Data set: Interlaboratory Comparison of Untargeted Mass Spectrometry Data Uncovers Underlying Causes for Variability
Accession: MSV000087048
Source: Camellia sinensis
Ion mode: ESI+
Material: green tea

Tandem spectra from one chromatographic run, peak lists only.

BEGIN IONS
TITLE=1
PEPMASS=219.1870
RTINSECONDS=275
204.1485 14
203.1433 100
178.1226 12
161.1331 5
136.9315 24
134.9579 4
133.1048 4
119.0477 8
END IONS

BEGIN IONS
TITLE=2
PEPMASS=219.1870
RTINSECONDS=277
204.1471 12
203.1434 100
201.1644 4
179.1304 6
179.1172 5
178.9460 4
178.1222 26
173.1351 5
163.0359 16
138.9617 6
136.9311 79
135.0437 8
134.9568 33
133.9413 4
133.1012 4
132.0971 5
120.0889 10
119.0830 4
119.0505 39
118.9202 9
111.0834 7
101.9508 8
92.0495 10
91.0533 6
67.0537 7
58.0639 6
END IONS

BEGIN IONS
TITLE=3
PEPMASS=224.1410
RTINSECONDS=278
182.9616 3
166.0595 11
165.0552 100
142.9749 3
141.9578 4
141.9373 3
138.9709 4
137.9594 3
122.0685 5
121.0652 28
119.0461 4
101.9507 20
98.9658 2
97.9697 9
95.0889 2
94.0743 3
93.0708 30
91.0552 5
79.0552 4
60.0812 3
58.0658 3
END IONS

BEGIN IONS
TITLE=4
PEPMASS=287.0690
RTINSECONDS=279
273.2818 9
273.1803 19
269.1506 10
267.0596 14
249.0484 34
247.0556 9
241.2060 14
221.1123 16
217.1725 9
212.9379 10
207.0777 100
206.1018 10
205.1182 15
199.8976 9
189.0699 9
188.1111 8
169.0573 9
167.0326 16
165.0178 10
163.0679 16
163.0367 16
150.9740 9
148.0315 10
147.0419 19
139.0397 65
135.1171 10
125.0033 17
123.0461 12
119.0797 14
117.0764 11
107.0496 11
83.0908 13
58.9655 12
END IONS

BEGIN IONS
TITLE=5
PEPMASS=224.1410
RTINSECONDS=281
209.1764 3
209.1543 4
208.1676 25
198.1839 7
182.9588 3
181.1775 3
181.1601 9
180.1743 34
173.1298 4
166.0593 12
165.0545 100
163.1501 13
142.9763 5
141.9577 5
137.9641 5
131.0877 2
124.1131 7
121.1005 4
121.0649 34
119.0504 4
114.0922 5
110.0944 3
109.0279 2
107.0869 6
101.9510 24
97.9679 12
97.1009 6
97.0658 3
95.0847 7
93.0708 42
91.0541 4
83.0870 7
81.0702 4
79.0543 8
77.0399 2
69.0700 5
END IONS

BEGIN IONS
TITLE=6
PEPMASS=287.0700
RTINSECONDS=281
273.1926 17
273.0599 18
255.0488 19
243.1656 14
208.9746 21
203.9946 15
188.8900 13
184.0072 14
176.0087 18
168.9165 29
167.0855 14
167.0373 26
165.0565 23
163.0691 31
155.0217 13
151.0373 33
147.0465 18
143.0872 13
139.0381 100
132.0512 13
131.0466 15
125.0022 18
123.0452 44
109.0645 20
85.8639 17
75.9369 18
62.0072 13
END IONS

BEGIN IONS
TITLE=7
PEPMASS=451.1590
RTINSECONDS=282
304.0903 8
303.0869 48
287.0916 16
165.0571 2
148.0483 11
147.0447 100
132.0526 8
131.0497 73
END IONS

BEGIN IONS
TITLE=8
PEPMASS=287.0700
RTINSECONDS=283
276.0760 7
273.1949 7
272.1772 6
271.1707 14
266.9632 5
254.0993 6
253.1514 6
251.0598 7
249.8669 8
249.0515 13
243.1609 10
230.1293 6
225.1125 15
211.1094 6
210.0913 37
207.0965 7
201.0868 10
179.0722 7
177.0890 20
173.0758 12
168.9188 6
167.9196 8
164.0739 6
163.0745 100
159.0766 6
159.0023 7
149.0634 5
139.0394 35
135.0789 7
128.0676 7
125.0992 6
119.0835 8
109.1045 7
END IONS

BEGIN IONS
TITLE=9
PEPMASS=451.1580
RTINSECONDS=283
414.2162 2
413.2654 6
413.2113 11
305.0947 2
304.0896 11
303.0864 46
288.0924 4
287.0929 14
165.0551 5
148.0476 8
147.0444 100
132.0552 8
131.0496 86
END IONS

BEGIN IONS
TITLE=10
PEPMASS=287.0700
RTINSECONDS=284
273.1876 26
271.1841 13
271.1404 23
269.0456 16
260.0502 11
249.0425 41
235.9655 15
233.1564 36
226.2159 13
225.1136 12
210.0809 12
209.0750 17
205.0509 12
199.8942 12
187.0099 11
186.9249 12
181.8449 14
180.9480 28
177.0907 19
174.0036 13
173.0765 11
167.0466 11
167.0336 13
164.9216 11
164.0761 12
163.0716 100
163.0336 12
143.0555 11
139.0404 69
55.9236 11
END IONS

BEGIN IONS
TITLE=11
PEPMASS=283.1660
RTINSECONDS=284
253.1379 2
243.1130 3
207.0988 28
178.0895 10
177.0887 100
163.0718 3
96.0546 2
END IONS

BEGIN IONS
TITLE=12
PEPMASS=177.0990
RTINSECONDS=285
163.0776 3
155.9951 3
150.0795 10
149.0247 7
148.0586 5
139.9908 4
138.9996 7
137.9650 8
135.1205 4
133.0986 4
131.0878 4
123.0695 5
121.1039 4
120.9914 3
118.0903 7
117.0288 4
116.0686 3
109.9670 4
108.9589 5
107.0446 5
107.0026 4
105.0745 3
98.9839 7
98.9617 100
97.9949 12
97.9859 5
97.9382 4
97.0600 7
96.0571 12
95.9732 4
93.9738 13
91.0541 5
82.0387 6
70.0490 8
69.0458 22
56.9639 14
END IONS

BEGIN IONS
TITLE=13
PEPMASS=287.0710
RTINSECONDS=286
269.0900 16
249.0617 30
249.0470 33
247.0309 17
243.0984 18
241.0477 21
241.0327 16
225.9906 28
211.1134 17
210.9585 16
209.0226 15
207.0701 33
202.1612 18
199.1053 15
187.0790 21
177.0889 27
177.0567 18
173.9475 29
170.9933 15
168.9164 21
150.0262 22
139.0401 100
135.1138 15
123.0438 41
122.9574 18
109.0626 44
105.1130 16
105.0704 29
100.0667 22
95.0865 25
83.0501 17
69.0917 16
END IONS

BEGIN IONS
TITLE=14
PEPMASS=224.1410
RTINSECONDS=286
182.9635 2
166.0594 12
165.0552 100
141.9632 3
141.9325 4
138.9752 2
137.9639 3
122.0710 4
121.0652 27
119.0496 3
101.9504 24
97.9701 9
93.0703 33
91.0558 3
79.0569 3
79.0496 3
60.0789 4
58.0653 3
END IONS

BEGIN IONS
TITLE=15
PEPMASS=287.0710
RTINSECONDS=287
273.0813 18
261.0397 27
252.1198 18
249.2171 24
249.0531 25
249.0416 14
247.0554 16
246.0644 14
233.1530 16
232.9964 14
226.2199 15
207.0679 19
205.0529 20
203.1396 14
201.1691 15
188.0928 17
188.0300 16
168.9207 19
167.9575 14
167.0404 27
165.0703 18
165.0501 26
154.0717 14
149.0964 16
145.0584 16
139.0473 21
139.0368 100
123.0465 35
113.0043 18
89.8863 15
END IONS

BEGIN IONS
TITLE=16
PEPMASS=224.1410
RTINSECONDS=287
182.9601 4
176.0934 3
167.0921 3
166.0594 11
165.0547 100
142.9758 3
141.9587 6
140.9617 2
138.9687 5
122.0667 3
121.0656 30
119.0511 7
101.9500 16
99.9691 3
97.9689 8
95.0870 4
94.0739 3
93.0704 39
91.0553 3
80.0578 2
79.0537 6
60.0799 2
58.0643 4
END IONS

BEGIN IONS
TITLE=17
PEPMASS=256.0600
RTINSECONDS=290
230.1765 3
216.9838 2
211.1530 2
199.1505 2
198.0242 3
196.0047 5
195.0147 11
194.8932 2
194.0097 100
179.9646 5
177.9601 8
175.0959 2
167.9935 4
165.9809 3
164.0127 2
154.9356 3
138.0943 2
136.9318 74
135.1155 3
131.0869 2
121.0990 6
118.9277 3
105.0721 3
97.9928 2
85.0299 4
83.0849 4
81.0707 4
71.9549 3
END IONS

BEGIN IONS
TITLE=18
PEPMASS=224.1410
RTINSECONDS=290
167.0913 2
166.0569 12
165.0549 100
142.9771 3
141.9361 3
138.9710 3
137.9645 3
121.0651 31
119.0485 4
109.1042 2
101.9495 19
99.9702 3
97.9681 5
94.0717 2
93.0695 31
91.0546 3
79.0540 8
60.0813 3
58.0648 3
END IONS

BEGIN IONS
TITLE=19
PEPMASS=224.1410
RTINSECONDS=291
182.9614 3
166.0570 12
165.0553 100
142.9753 3
141.9575 4
141.9354 4
138.9701 4
122.0683 3
121.0649 30
119.0504 8
101.9507 26
97.9686 7
94.0733 2
93.0698 33
91.0551 4
79.0544 9
58.0645 3
END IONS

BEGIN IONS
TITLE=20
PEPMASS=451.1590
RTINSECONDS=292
433.2039 3
413.2596 8
304.0894 6
303.1257 2
303.0849 57
301.1374 3
289.1060 2
287.0952 20
199.1621 2
184.0717 4
165.0511 4
148.0529 3
148.0444 7
147.0437 100
132.0511 5
131.0505 87
107.0858 2
END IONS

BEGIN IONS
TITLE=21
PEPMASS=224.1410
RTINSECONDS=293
182.9594 3
166.0587 10
165.0559 100
142.9781 2
141.9575 5
141.9333 2
122.0677 5
121.0652 35
119.0504 3
101.9506 16
97.9703 5
93.0700 30
79.0541 10
END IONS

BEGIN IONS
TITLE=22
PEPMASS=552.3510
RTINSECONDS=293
536.3279 3
535.3235 11
534.3207 32
516.3082 10
453.2464 7
452.2412 25
434.2279 4
413.2094 2
412.2083 7
185.0798 4
185.0680 3
184.0737 100
105.1100 3
104.1080 58
END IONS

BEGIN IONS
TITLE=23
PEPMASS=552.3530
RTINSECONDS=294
547.3453 3
537.3783 2
535.3258 9
534.3224 45
534.2842 2
519.1964 3
517.3172 4
516.3043 9
453.2450 10
452.2397 33
434.2411 5
434.2067 3
412.2078 8
397.1814 5
358.6580 2
339.2480 2
278.1131 3
274.0841 2
258.1168 4
235.1283 2
229.1449 4
214.9361 2
209.1143 2
185.0789 3
184.0743 100
171.1046 3
153.0205 2
147.0426 2
137.0602 2
105.1111 4
104.1081 44
86.0978 3
END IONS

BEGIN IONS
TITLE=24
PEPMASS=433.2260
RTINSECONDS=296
419.3434 3
418.3057 4
390.1870 5
389.1807 25
363.1344 2
345.1459 3
343.2306 2
337.0740 2
323.0896 2
323.0730 2
315.8843 3
313.0701 3
310.8004 2
271.0554 3
261.1308 4
249.0560 2
237.0555 2
234.0074 2
223.1443 5
217.1087 24
217.0170 2
213.0910 2
185.1344 2
173.0804 21
156.0780 4
155.0708 100
151.0384 3
113.0968 2
111.0417 5
89.0612 3
END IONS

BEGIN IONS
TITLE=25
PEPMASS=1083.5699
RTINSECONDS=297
627.1666 9
626.1683 16
625.1578 100
END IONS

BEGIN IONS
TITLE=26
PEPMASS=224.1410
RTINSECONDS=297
182.9622 2
166.0591 9
165.0551 100
142.9788 2
141.9584 3
138.9690 3
122.0687 3
121.0648 30
119.0501 5
101.9502 19
97.9695 7
94.0751 3
93.0702 32
91.0544 4
79.0548 9
58.0642 4
END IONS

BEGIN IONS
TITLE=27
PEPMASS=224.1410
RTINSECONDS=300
182.9592 3
167.0642 2
166.0579 10
165.0557 100
141.9611 3
138.9704 5
137.9678 2
121.0653 31
119.0507 6
101.9498 29
99.9696 2
97.9688 5
94.0739 3
93.0706 34
91.0556 7
79.0552 8
60.0798 3
58.0652 4
END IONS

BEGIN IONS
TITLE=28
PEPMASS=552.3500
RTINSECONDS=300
536.3257 3
535.3413 4
535.3206 12
534.3183 39
517.3073 2
516.3116 12
516.2917 4
452.2451 6
450.6961 3
414.2230 3
413.2098 10
412.2098 51
278.1070 4
227.1272 3
185.0739 6
184.0733 100
131.0491 4
105.1090 6
104.1069 53
END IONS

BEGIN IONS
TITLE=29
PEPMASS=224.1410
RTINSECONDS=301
182.9630 4
166.0588 10
165.0561 100
141.9548 2
138.9711 2
137.9639 3
122.0719 4
121.0656 25
119.0476 5
101.9511 24
97.9696 6
93.0704 36
91.0540 4
79.0543 7
58.0657 2
END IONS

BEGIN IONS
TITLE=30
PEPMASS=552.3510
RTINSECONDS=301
536.3328 16
535.3254 9
534.3151 18
534.2932 10
526.1879 6
516.3109 27
498.2963 8
467.2691 6
452.2451 5
438.1290 7
415.2021 4
413.2165 5
412.2079 34
397.2007 4
387.7103 5
362.8911 4
307.1923 6
291.1963 8
271.1202 6
267.1630 4
263.1090 5
262.1161 5
250.1094 4
235.1593 5
231.0937 5
219.9068 4
189.0506 5
184.0727 100
163.0363 4
159.0004 5
149.0939 4
147.0465 5
140.1165 4
131.0497 6
105.0695 5
104.1059 40
END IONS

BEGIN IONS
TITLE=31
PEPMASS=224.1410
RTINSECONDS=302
166.0568 7
165.0553 100
137.9669 3
122.0696 3
121.0653 25
119.0509 3
101.9506 19
97.9688 6
93.0702 32
79.0529 3
60.0811 3
58.0652 3
END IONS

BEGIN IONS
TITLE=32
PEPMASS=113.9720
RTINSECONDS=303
100.9806 15
98.9826 12
93.0009 20
92.9352 11
90.0503 10
77.0366 100
59.0727 24
58.0704 22
58.0637 13
END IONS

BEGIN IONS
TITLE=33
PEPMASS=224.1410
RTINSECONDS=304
182.9625 3
166.0586 11
165.0552 100
142.9729 2
141.9548 3
138.9718 3
122.0692 3
121.0653 29
119.0490 6
101.9497 17
97.9689 4
94.0741 5
93.0698 29
91.0496 3
79.0533 7
60.0813 3
58.0648 3
END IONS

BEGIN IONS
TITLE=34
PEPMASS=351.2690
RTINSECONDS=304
335.2262 7
333.2075 23
294.1794 10
267.1302 10
260.2077 14
259.2066 100
254.8672 10
243.1371 9
241.1949 41
232.2140 12
229.1299 8
219.0092 8
217.2025 9
207.0964 7
185.1292 8
184.0696 11
175.1481 18
174.1400 7
173.1312 8
171.1158 15
161.1328 38
159.1228 10
149.1357 18
148.1166 10
147.1178 38
145.0994 9
135.1162 45
131.0860 19
121.1026 14
121.0650 9
119.0876 16
107.0857 26
105.0703 10
103.0788 10
93.0698 12
71.0472 7
END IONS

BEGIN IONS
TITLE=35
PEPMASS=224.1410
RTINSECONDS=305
182.9664 4
166.0603 10
165.0552 100
149.0223 2
142.9781 3
141.9582 3
141.9366 2
138.9709 5
137.9651 3
122.0688 2
121.0658 33
119.0483 4
101.9504 18
97.9692 4
93.0698 33
91.0551 3
79.0549 8
77.0378 2
58.0670 3
END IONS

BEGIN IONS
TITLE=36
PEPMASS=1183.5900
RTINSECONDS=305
627.1656 7
626.1655 11
626.1435 5
625.1592 100
END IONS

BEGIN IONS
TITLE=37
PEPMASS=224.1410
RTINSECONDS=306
166.0568 9
165.0959 2
165.0562 100
142.9785 3
141.9341 3
138.9726 2
137.9664 3
121.0649 34
119.0509 6
101.9498 21
99.9696 3
97.9699 4
94.0762 3
93.0701 41
91.0530 2
79.0546 10
58.0643 5
END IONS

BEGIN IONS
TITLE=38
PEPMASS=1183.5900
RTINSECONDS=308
1162.7793 65
1150.2614 34
1123.5677 29
1090.5389 27
1087.1271 32
987.2384 68
949.2184 27
903.5709 32
885.0191 80
873.1464 28
871.1073 34
844.5150 27
814.0579 53
773.3256 36
697.8920 32
627.1713 36
625.1756 42
625.1429 100
621.7327 31
606.1157 27
599.1496 45
589.4456 43
529.1459 27
503.7566 38
503.1029 25
479.7243 40
474.2577 39
471.2162 55
468.2667 38
436.2827 25
423.3259 29
413.1564 29
392.3453 25
307.2216 29
163.0565 25
121.1074 31
END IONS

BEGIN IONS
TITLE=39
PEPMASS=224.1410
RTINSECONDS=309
183.0897 2
182.9643 3
179.1243 2
167.0634 2
166.0575 11
165.0551 100
142.9786 3
141.9589 4
141.9355 5
138.9701 3
137.9651 3
121.0647 36
119.0493 6
101.9497 25
99.9710 2
97.9680 5
94.0731 3
93.0693 29
91.0551 5
79.0526 5
60.0810 4
END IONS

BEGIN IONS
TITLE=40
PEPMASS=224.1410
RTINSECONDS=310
187.1310 13
186.1332 2
182.9614 2
182.1235 3
166.0566 11
165.0547 100
141.9583 4
141.9375 2
137.9659 4
122.0691 3
121.0654 25
119.0494 4
101.9505 19
97.9688 5
94.0718 3
93.0704 30
91.0533 4
79.0525 5
58.0644 3
END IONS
